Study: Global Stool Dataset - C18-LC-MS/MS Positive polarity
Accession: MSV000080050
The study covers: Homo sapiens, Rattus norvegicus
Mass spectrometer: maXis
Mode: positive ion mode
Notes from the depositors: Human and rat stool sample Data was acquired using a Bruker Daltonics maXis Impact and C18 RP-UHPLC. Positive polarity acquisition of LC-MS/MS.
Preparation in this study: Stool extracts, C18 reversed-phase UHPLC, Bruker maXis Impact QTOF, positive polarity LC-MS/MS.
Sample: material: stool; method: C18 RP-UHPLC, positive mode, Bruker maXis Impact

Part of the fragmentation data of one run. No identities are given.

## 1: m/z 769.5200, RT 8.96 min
m/z 734.503|8; 716.498|13; 715.481|18; 715.380|9; 712.464|9; 627.419|14; 627.312|9; 626.416|21; 625.401|8; 624.406|11; 609.417|18; 609.344|8; 608.416|38; 606.386|8; 592.401|12; 591.412|25; 590.408|100; 553.252|9; 482.339|9; 424.316|9; 423.312|25; 375.235|9; 328.149|24; 299.192|9; 293.181|9; 291.182|8; 279.222|10; 231.136|13; 211.142|21; 168.094|11; 166.080|16; 165.086|19; 155.117|8; 125.059|8; 123.113|14; 119.049|10.

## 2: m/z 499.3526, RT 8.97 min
m/z 499.359|100; 497.328|39; 447.236|18; 421.178|17; 343.185|20; 338.267|19; 337.260|22; 273.269|15; 267.152|17; 259.163|19; 253.191|18; 243.127|18; 229.154|16; 211.080|24; 211.057|16; 201.119|16; 187.140|16; 175.146|18; 171.127|15; 161.128|19; 157.099|24; 151.111|15; 147.113|24; 141.060|16; 135.117|15; 135.077|24; 133.088|23; 124.074|16; 123.115|18; 121.098|18; 120.053|17; 119.088|14; 111.109|15; 107.082|20; 107.047|15; 95.086|23.

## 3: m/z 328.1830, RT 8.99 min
m/z 326.293|3; 298.115|2; 290.210|3; 285.167|3; 271.164|2; 268.102|2; 229.064|2; 227.097|5; 215.099|3; 209.207|2; 208.201|7; 197.089|3; 183.109|3; 173.053|2; 168.131|3; 167.126|10; 163.144|3; 163.034|3; 162.053|6; 161.056|33; 157.062|3; 152.101|9; 152.073|3; 149.058|2; 135.043|6; 133.054|4; 132.049|9; 131.046|100; 124.074|3; 123.116|3; 111.983|2; 105.065|4; 103.052|34; 102.044|2; 96.045|2; 69.983|2.

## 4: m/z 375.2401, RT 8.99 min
m/z 375.240|100; 358.243|19; 357.276|19; 357.232|17; 339.261|16; 338.255|23; 319.244|21; 315.230|26; 283.139|15; 274.127|17; 258.168|17; 255.210|18; 253.131|38; 223.122|19; 217.186|19; 215.173|23; 201.163|33; 195.135|21; 187.139|20; 183.027|17; 176.090|15; 173.123|21; 161.130|19; 159.114|15; 151.070|25; 149.053|54; 147.111|24; 145.002|15; 143.096|16; 142.027|22; 137.084|21; 135.109|22; 133.095|21; 121.098|18; 108.078|15; 107.085|24.

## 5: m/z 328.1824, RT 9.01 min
m/z 266.138|4; 256.096|4; 249.136|4; 247.142|4; 229.157|5; 229.062|4; 218.146|5; 211.109|4; 208.200|12; 201.157|4; 191.055|5; 187.067|6; 185.054|5; 182.109|4; 177.083|4; 176.140|4; 169.093|6; 167.123|12; 162.060|8; 161.130|4; 161.055|44; 154.109|4; 152.101|12; 149.130|4; 132.049|7; 131.069|13; 131.045|100; 119.078|5; 107.049|5; 105.984|4; 104.058|7; 103.052|48; 100.962|5; 96.043|5; 91.050|4; 70.058|5.

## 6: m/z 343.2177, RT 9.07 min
m/z 343.217|100; 328.164|7; 325.078|7; 321.155|7; 317.235|8; 302.311|7; 298.300|8; 297.293|8; 294.135|7; 284.251|7; 273.004|7; 263.211|7; 256.078|7; 243.060|6; 225.986|7; 224.137|7; 216.104|7; 214.171|7; 207.112|7; 207.077|6; 195.124|7; 186.134|8; 183.833|8; 171.135|6; 159.077|6; 159.027|7; 149.130|7; 145.100|6; 135.117|6; 123.110|7; 121.095|7; 107.083|12; 104.068|7; 98.974|7; 91.056|6; 47.959|9.

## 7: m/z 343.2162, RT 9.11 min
m/z 343.216|100; 341.197|17; 326.208|7; 293.752|7; 283.243|10; 273.162|7; 267.151|13; 266.244|7; 266.117|8; 259.121|8; 254.144|7; 251.133|7; 251.058|9; 249.155|9; 245.133|7; 244.096|8; 237.048|6; 224.166|9; 221.135|7; 219.171|7; 215.108|7; 203.180|6; 189.162|7; 173.070|7; 163.108|7; 149.095|7; 141.082|9; 138.038|7; 135.128|6; 133.095|7; 121.096|8; 121.066|9; 107.079|12; 105.029|8; 97.064|8; 95.086|7.

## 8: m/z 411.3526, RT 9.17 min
m/z 409.299|8; 329.183|7; 309.255|5; 308.165|5; 305.156|8; 273.184|6; 271.098|8; 270.189|6; 249.151|6; 247.161|7; 233.129|6; 229.158|6; 203.143|12; 202.138|6; 201.156|10; 191.127|5; 190.126|10; 189.122|100; 180.099|5; 176.115|7; 175.106|21; 174.098|8; 171.944|6; 161.130|9; 150.095|15; 149.092|75; 143.103|5; 140.061|7; 135.079|8; 132.092|7; 130.088|9; 127.086|5; 109.098|5; 107.085|8; 96.087|8; 59.969|5.

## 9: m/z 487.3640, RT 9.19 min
m/z 487.364|100; 455.370|5; 453.141|6; 449.333|4; 427.320|6; 413.843|4; 404.667|5; 343.192|4; 337.680|4; 307.102|4; 306.051|4; 299.160|4; 283.092|4; 280.956|4; 276.096|4; 267.120|6; 261.041|4; 259.191|8; 249.170|5; 225.111|5; 213.151|7; 205.158|8; 201.150|6; 193.157|4; 191.141|10; 173.126|4; 171.117|5; 165.068|5; 163.148|4; 159.112|8; 151.033|5; 149.094|7; 139.023|4; 137.129|6; 133.100|8; 99.044|4.

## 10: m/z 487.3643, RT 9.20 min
m/z 487.367|100; 485.304|9; 484.294|6; 469.363|6; 469.305|6; 337.228|6; 336.141|6; 328.060|5; 282.134|6; 268.152|5; 265.058|6; 239.783|5; 236.186|6; 229.157|7; 202.045|7; 191.177|8; 187.141|7; 180.094|8; 175.140|5; 169.102|7; 168.090|5; 165.132|6; 162.143|5; 162.102|5; 153.121|6; 147.113|5; 147.086|6; 145.091|5; 145.071|5; 141.054|6; 135.122|6; 134.044|6; 123.122|5; 107.080|9; 105.069|8; 91.056|6.

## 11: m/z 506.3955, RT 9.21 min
m/z 506.397|100; 504.353|9; 503.337|6; 502.324|7; 471.330|6; 365.206|6; 333.243|7; 327.220|5; 292.206|5; 274.164|5; 268.297|6; 265.175|6; 263.182|5; 232.768|5; 219.050|6; 214.179|5; 205.157|5; 192.101|5; 189.173|5; 189.020|5; 187.150|8; 166.076|5; 165.125|6; 165.092|5; 159.116|7; 154.028|5; 151.121|6; 149.092|5; 146.081|8; 137.051|5; 132.099|20; 121.099|6; 105.109|6; 104.105|54; 100.076|5; 97.867|5.

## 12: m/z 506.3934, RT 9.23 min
m/z 506.396|100; 503.377|14; 488.274|11; 472.323|12; 455.302|12; 454.317|12; 448.314|9; 410.732|9; 361.092|9; 359.219|9; 307.210|9; 287.234|9; 287.191|9; 279.107|9; 246.087|10; 245.048|9; 238.038|9; 223.130|9; 192.043|12; 174.123|9; 173.119|13; 166.084|12; 163.075|9; 159.112|9; 149.124|18; 145.016|11; 144.073|9; 135.096|9; 132.099|42; 119.083|11; 113.143|9; 109.097|11; 107.083|15; 105.072|9; 104.105|74; 95.084|12.

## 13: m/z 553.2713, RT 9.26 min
m/z 553.265|100; 536.237|20; 526.290|12; 525.277|18; 523.218|12; 510.287|11; 507.266|11; 474.349|11; 465.237|13; 457.701|10; 453.227|18; 452.216|19; 409.168|13; 391.150|12; 379.154|25; 343.203|15; 339.230|11; 337.245|10; 333.154|16; 304.181|10; 291.858|10; 271.136|11; 266.192|10; 265.173|14; 236.200|19; 234.070|15; 226.113|10; 191.019|11; 190.171|10; 179.048|10; 175.123|13; 168.097|10; 162.074|10; 121.063|11; 95.080|11; 93.063|11.

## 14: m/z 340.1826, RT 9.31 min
m/z 340.179|26; 229.191|6; 213.119|6; 211.149|5; 189.159|6; 187.143|5; 180.129|6; 179.124|36; 179.080|7; 178.122|18; 173.131|9; 165.099|6; 164.104|44; 161.127|14; 161.055|37; 159.111|7; 150.087|10; 147.114|15; 145.096|9; 138.088|33; 137.077|7; 136.073|10; 135.115|11; 135.042|11; 133.097|16; 132.048|8; 131.078|6; 131.046|100; 121.099|17; 119.082|11; 112.073|87; 109.098|6; 107.084|6; 105.066|14; 104.058|8; 103.052|40.

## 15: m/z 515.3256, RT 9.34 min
m/z 515.320|100; 513.345|17; 498.316|16; 497.311|58; 496.593|9; 496.291|11; 494.305|9; 492.173|8; 455.292|8; 450.361|9; 432.058|10; 415.973|8; 390.157|8; 359.169|11; 343.219|9; 311.202|8; 309.210|9; 279.229|12; 269.194|8; 265.171|8; 255.165|8; 250.098|14; 205.157|8; 199.035|8; 185.129|20; 180.886|8; 168.968|12; 164.140|8; 164.070|8; 155.001|9; 147.176|8; 146.105|8; 135.079|9; 130.088|10; 119.083|8; 103.054|9.

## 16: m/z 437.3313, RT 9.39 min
m/z 437.332|86; 392.328|38; 391.325|89; 281.220|17; 267.207|17; 241.188|22; 239.174|31; 229.189|22; 225.159|22; 217.189|17; 215.172|100; 213.159|18; 203.173|39; 201.159|55; 199.144|20; 190.161|17; 189.159|88; 187.142|17; 177.160|36; 175.144|33; 173.128|20; 171.112|25; 165.089|24; 163.144|22; 161.129|47; 159.112|68; 149.129|35; 147.112|36; 145.095|27; 135.113|36; 133.097|23; 131.083|25; 121.098|30; 119.082|25; 109.099|30; 107.084|23.

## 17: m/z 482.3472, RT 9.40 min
m/z 482.348|20; 480.314|17; 475.783|7; 466.318|6; 440.335|6; 425.317|9; 424.258|6; 411.364|7; 356.674|6; 343.118|7; 311.135|6; 310.329|6; 282.266|7; 266.270|9; 259.174|9; 257.189|8; 253.181|8; 217.189|8; 205.119|13; 189.125|8; 184.066|39; 183.044|8; 176.113|6; 167.088|7; 166.089|18; 165.086|100; 162.140|6; 159.109|8; 139.103|8; 135.114|10; 124.998|19; 113.151|7; 109.103|7; 107.088|8; 105.108|8; 104.105|55.

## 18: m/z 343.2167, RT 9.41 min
m/z 343.215|100; 341.220|12; 341.191|6; 303.230|6; 270.133|6; 258.865|7; 243.158|7; 242.099|7; 240.984|6; 231.114|6; 230.118|7; 222.103|6; 195.049|8; 178.971|6; 177.056|7; 169.019|6; 163.092|9; 162.059|9; 161.052|7; 149.126|7; 146.098|7; 145.095|7; 139.995|7; 138.092|7; 137.131|7; 136.044|7; 135.116|9; 134.101|8; 132.050|7; 131.080|6; 119.084|6; 108.088|6; 107.082|8; 107.037|6; 106.071|6; 105.067|7.

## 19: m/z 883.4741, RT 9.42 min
m/z 593.315|5; 592.307|19; 591.398|3; 591.302|78; 590.298|3; 581.310|3; 579.319|3; 570.274|2; 570.207|3; 565.338|4; 565.301|5; 503.319|3; 467.221|3; 466.227|3; 464.202|4; 413.238|2; 343.227|3; 319.196|3; 307.184|3; 306.180|5; 305.179|17; 301.138|8; 300.136|23; 299.132|100; 294.894|3; 293.186|4; 288.126|5; 287.131|8; 273.119|5; 258.109|3; 194.112|2; 181.103|6; 180.097|39; 166.083|3; 121.092|3; 100.972|2.

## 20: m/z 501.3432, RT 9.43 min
m/z 501.344|100; 499.366|87; 485.280|8; 453.221|8; 415.352|8; 398.477|8; 385.252|11; 364.161|8; 363.209|8; 362.150|11; 344.092|8; 343.214|12; 343.155|10; 330.208|8; 313.132|9; 282.273|15; 277.213|8; 264.263|13; 237.136|8; 203.165|8; 200.114|9; 187.140|10; 183.995|8; 177.151|13; 177.125|9; 173.125|12; 152.043|8; 149.094|11; 137.091|8; 133.088|8; 127.144|9; 109.101|8; 105.068|10; 98.888|8; 95.081|8; 93.068|9.

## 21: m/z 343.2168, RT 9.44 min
m/z 343.216|100; 341.191|24; 341.100|10; 322.278|10; 297.166|10; 287.103|10; 271.125|9; 256.100|11; 237.250|9; 235.045|10; 234.022|9; 225.096|11; 224.136|10; 223.144|9; 216.934|11; 215.111|11; 214.089|10; 209.047|9; 205.040|9; 202.071|10; 195.141|11; 193.099|10; 184.068|9; 175.144|9; 173.025|13; 167.053|9; 163.153|10; 150.130|17; 145.105|9; 132.047|11; 121.099|11; 112.080|10; 111.076|10; 110.071|9; 109.100|10; 105.065|10.

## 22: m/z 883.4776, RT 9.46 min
m/z 757.421|5; 756.365|4; 639.167|4; 615.248|4; 593.308|9; 592.417|5; 592.304|23; 591.306|61; 590.290|6; 589.312|5; 580.333|6; 565.295|7; 487.371|4; 470.248|4; 466.212|5; 464.210|4; 440.319|4; 409.266|4; 397.313|4; 305.175|6; 301.145|9; 300.135|19; 299.131|100; 287.127|16; 286.924|4; 275.195|4; 273.113|4; 219.875|10; 194.106|6; 189.118|5; 181.103|6; 180.098|36; 170.047|4; 167.077|5; 163.149|5; 159.064|4.

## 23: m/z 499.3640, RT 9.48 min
m/z 499.361|100; 497.342|24; 497.226|7; 496.305|9; 483.299|6; 469.349|11; 429.715|7; 416.299|6; 415.319|8; 373.200|6; 347.235|12; 336.112|6; 332.115|6; 323.192|6; 293.203|7; 263.162|10; 256.183|6; 247.166|6; 228.244|7; 228.088|6; 224.089|6; 215.170|10; 201.116|6; 195.096|6; 184.044|6; 183.058|7; 180.098|8; 171.115|7; 161.100|9; 151.073|6; 135.114|6; 133.059|6; 131.094|6; 126.060|6; 107.087|7; 95.083|6.

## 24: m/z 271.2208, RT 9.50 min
m/z 235.196|21; 235.029|17; 229.212|18; 225.217|44; 217.184|50; 207.210|19; 173.135|21; 161.128|37; 155.139|20; 153.125|18; 151.143|26; 151.104|26; 150.057|17; 145.097|17; 142.096|16; 141.125|24; 141.032|17; 138.127|16; 137.127|47; 137.091|15; 135.117|29; 134.102|25; 133.099|56; 123.115|42; 119.083|30; 115.054|16; 114.107|18; 113.092|99; 109.098|100; 107.084|36; 105.067|37; 96.083|16; 95.084|81; 93.067|15; 91.050|30; 70.100|19.

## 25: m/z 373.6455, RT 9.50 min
m/z 355.251|10; 337.243|7; 327.257|7; 282.130|35; 264.119|17; 252.120|100; 250.123|10; 244.113|9; 243.115|23; 242.124|14; 241.181|7; 241.116|17; 234.113|18; 231.113|16; 230.126|7; 229.118|18; 223.117|12; 222.110|41; 221.100|6; 216.113|12; 215.102|9; 183.029|21; 171.108|8; 163.072|10; 161.126|7; 159.113|11; 149.056|11; 145.095|7; 142.030|19; 141.021|40; 123.041|19; 119.086|9; 109.066|16; 109.052|7; 108.042|10; 97.063|14.

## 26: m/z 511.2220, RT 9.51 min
m/z 511.224|100; 509.372|2; 496.450|2; 494.231|2; 493.307|3; 493.200|3; 453.213|5; 452.259|2; 452.209|15; 451.190|2; 438.189|2; 437.184|2; 433.192|2; 413.407|2; 394.215|2; 393.198|3; 379.175|3; 367.298|2; 363.134|2; 361.196|2; 352.255|2; 345.183|2; 282.125|6; 264.122|7; 253.132|2; 242.121|5; 233.186|2; 217.152|2; 215.136|2; 212.154|2; 201.152|2; 198.095|2; 185.129|2; 147.118|2; 145.067|2; 142.033|2.

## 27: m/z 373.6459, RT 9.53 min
m/z 337.254|13; 287.201|10; 282.129|26; 264.115|11; 259.127|17; 253.125|16; 252.118|100; 245.104|14; 243.116|35; 242.123|31; 241.119|24; 235.090|11; 231.114|30; 230.114|12; 229.115|25; 223.119|20; 222.111|27; 216.102|13; 215.105|23; 214.096|11; 201.155|11; 183.028|23; 173.126|11; 161.129|20; 149.128|13; 149.093|12; 145.097|16; 142.027|36; 141.019|44; 123.076|15; 123.041|44; 122.162|10; 109.064|32; 107.083|14; 97.064|18; 95.086|13.

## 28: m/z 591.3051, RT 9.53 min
m/z 564.267|2; 555.436|3; 345.227|3; 345.174|3; 325.141|2; 323.189|2; 322.262|3; 320.249|2; 311.202|2; 308.120|4; 305.183|2; 301.141|7; 300.134|26; 299.132|100; 294.203|2; 293.198|4; 284.114|2; 272.143|5; 271.133|5; 212.133|2; 181.098|7; 180.097|51; 165.087|2; 138.085|3; 123.115|2; 120.079|2.

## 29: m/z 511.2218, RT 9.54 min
m/z 511.221|100; 509.293|4; 495.338|4; 484.346|4; 453.204|4; 452.204|16; 451.066|3; 443.051|3; 393.197|4; 379.191|4; 345.225|4; 322.310|4; 308.193|4; 298.857|3; 295.205|4; 282.133|6; 249.143|3; 245.233|4; 243.124|5; 241.110|3; 233.153|4; 207.091|4; 201.164|4; 184.041|4; 179.060|6; 173.130|4; 166.086|6; 165.088|5; 164.100|4; 161.128|4; 156.985|3; 151.116|3; 149.092|6; 141.018|5; 122.943|3; 109.095|3.

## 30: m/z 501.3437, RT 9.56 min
m/z 501.344|100; 499.362|95; 498.562|5; 498.341|7; 498.289|6; 491.402|6; 483.358|6; 481.361|6; 469.380|7; 465.367|7; 441.317|7; 422.281|6; 416.301|10; 415.300|11; 413.169|8; 397.280|6; 367.218|5; 361.191|8; 345.195|7; 335.244|10; 300.137|6; 282.888|6; 235.164|6; 202.017|5; 191.103|5; 177.158|7; 160.048|6; 155.098|5; 154.060|5; 153.082|7; 149.122|5; 138.857|7; 127.052|6; 123.113|6; 123.037|5; 119.090|5.

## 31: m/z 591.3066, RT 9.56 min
m/z 589.407|4; 589.356|4; 470.255|3; 464.215|3; 345.241|3; 345.170|3; 344.160|5; 325.200|3; 323.149|3; 320.256|5; 319.217|3; 309.117|2; 308.119|5; 306.201|3; 305.176|3; 302.137|3; 301.148|7; 300.137|32; 299.133|100; 293.198|6; 284.109|3; 272.139|2; 271.144|2; 233.187|2; 226.100|3; 225.097|4; 212.132|3; 192.098|3; 181.101|7; 180.097|49; 177.155|3; 176.103|2; 166.078|2; 138.093|3; 137.128|2; 126.084|3.

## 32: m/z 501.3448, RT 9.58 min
m/z 501.345|71; 499.364|100; 498.359|9; 485.296|7; 483.338|8; 423.312|7; 415.357|7; 415.290|15; 413.326|6; 390.797|6; 357.272|9; 347.085|6; 337.293|6; 337.259|10; 329.288|6; 322.038|5; 313.247|5; 264.266|7; 255.178|5; 249.157|6; 243.124|7; 241.071|5; 235.093|5; 227.158|6; 207.174|7; 201.153|6; 193.044|5; 191.174|8; 187.147|6; 185.949|5; 175.093|5; 147.108|7; 145.088|7; 139.110|5; 138.027|6; 108.082|8.

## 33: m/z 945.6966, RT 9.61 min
m/z 473.351|6; 456.346|6; 455.342|19; 439.340|4; 438.337|13; 437.329|34; 428.351|7; 427.346|36; 411.349|7; 410.339|32; 409.337|100; 391.322|6; 250.180|4; 249.180|27; 247.166|4; 215.170|5; 208.170|4; 207.169|27; 206.156|5; 205.184|5; 205.154|38; 204.177|7; 203.174|34; 201.161|4; 193.119|3; 191.174|12; 190.162|6; 189.159|23; 187.143|10; 180.096|4; 177.159|7; 175.145|7; 163.143|11; 149.131|8; 135.110|5; 133.098|5.

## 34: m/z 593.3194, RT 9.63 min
m/z 591.385|3; 471.253|2; 470.250|5; 345.171|3; 325.199|3; 305.175|3; 303.149|2; 302.150|27; 301.147|100; 300.135|16; 299.131|53; 293.202|4; 273.152|3; 271.141|5; 181.101|7; 180.097|54; 166.084|2; 138.090|2; 126.089|4.

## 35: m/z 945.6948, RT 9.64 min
m/z 499.365|7; 495.304|6; 473.356|8; 458.349|6; 455.340|18; 455.266|6; 438.331|22; 437.335|25; 428.359|8; 427.348|14; 410.340|37; 409.405|6; 409.337|100; 408.868|7; 391.328|10; 361.209|6; 293.175|7; 249.179|30; 229.191|7; 221.188|11; 219.170|14; 217.190|7; 207.166|31; 206.159|7; 205.195|8; 205.153|44; 203.175|31; 191.174|10; 190.154|8; 189.160|40; 187.144|11; 181.097|7; 177.157|8; 163.146|10; 136.073|6; 133.094|8.

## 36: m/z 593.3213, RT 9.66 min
m/z 590.385|2; 470.251|7; 467.226|2; 466.212|3; 363.231|3; 363.201|3; 347.252|3; 345.232|3; 345.167|7; 343.158|6; 325.211|4; 321.238|4; 305.177|7; 303.152|3; 302.149|26; 301.147|100; 300.136|9; 299.131|30; 294.198|2; 293.203|6; 289.259|2; 289.145|4; 279.217|2; 273.160|3; 271.213|3; 271.138|2; 253.203|3; 228.130|3; 227.056|2; 214.074|2; 181.102|8; 180.097|66; 177.158|3; 168.104|3; 166.081|4; 121.102|3.

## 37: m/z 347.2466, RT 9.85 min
m/z 347.246|17; 345.217|47; 338.217|4; 332.286|10; 315.201|5; 293.136|5; 282.126|4; 274.111|4; 222.180|13; 180.125|4; 177.080|4; 175.064|4; 168.136|5; 163.064|4; 161.126|8; 160.118|6; 160.073|4; 156.873|4; 155.121|4; 154.121|4; 145.094|4; 145.062|4; 137.051|10; 136.044|36; 135.040|100; 133.096|5; 133.058|7; 131.038|5; 120.049|5; 119.081|4; 113.076|10; 112.072|9; 111.074|4; 97.904|5; 93.068|4; 72.040|6.

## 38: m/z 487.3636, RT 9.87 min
m/z 487.369|100; 485.788|7; 485.352|16; 485.279|11; 469.347|7; 437.292|6; 424.358|8; 423.703|7; 400.265|7; 339.213|6; 321.278|6; 301.158|9; 293.175|6; 285.126|6; 260.066|6; 199.142|6; 189.166|6; 187.146|6; 187.036|7; 184.035|8; 183.133|7; 174.093|7; 173.077|6; 171.105|6; 167.107|7; 165.080|10; 164.061|8; 160.113|6; 149.129|10; 147.117|6; 147.041|7; 143.090|6; 137.092|7; 135.086|7; 114.054|6; 105.070|6.

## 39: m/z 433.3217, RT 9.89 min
m/z 371.201|9; 353.189|13; 289.209|21; 287.193|8; 273.209|15; 272.204|22; 271.197|100; 269.188|8; 255.203|12; 254.193|15; 253.188|63; 251.184|7; 213.160|7; 211.153|7; 201.158|8; 191.104|7; 187.146|20; 186.135|9; 177.115|8; 173.129|9; 161.125|13; 159.136|7; 159.115|10; 157.091|7; 149.092|10; 147.112|22; 146.104|10; 145.098|10; 137.055|13; 133.098|8; 132.097|8; 129.067|7; 125.095|11; 123.079|7; 121.099|8; 107.079|7.

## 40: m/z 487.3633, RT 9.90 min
m/z 487.364|100; 485.781|15; 485.348|17; 485.306|24; 485.248|11; 481.009|7; 472.140|7; 427.346|9; 407.130|7; 381.326|7; 372.285|7; 368.060|8; 352.130|7; 331.249|9; 307.147|8; 301.133|8; 289.178|9; 232.180|8; 213.161|10; 203.131|12; 193.119|7; 189.119|11; 176.111|7; 175.115|7; 163.144|8; 161.126|10; 161.092|7; 160.066|7; 159.111|12; 151.106|10; 149.127|7; 135.112|9; 131.085|8; 108.090|7; 93.108|8; 77.987|8.
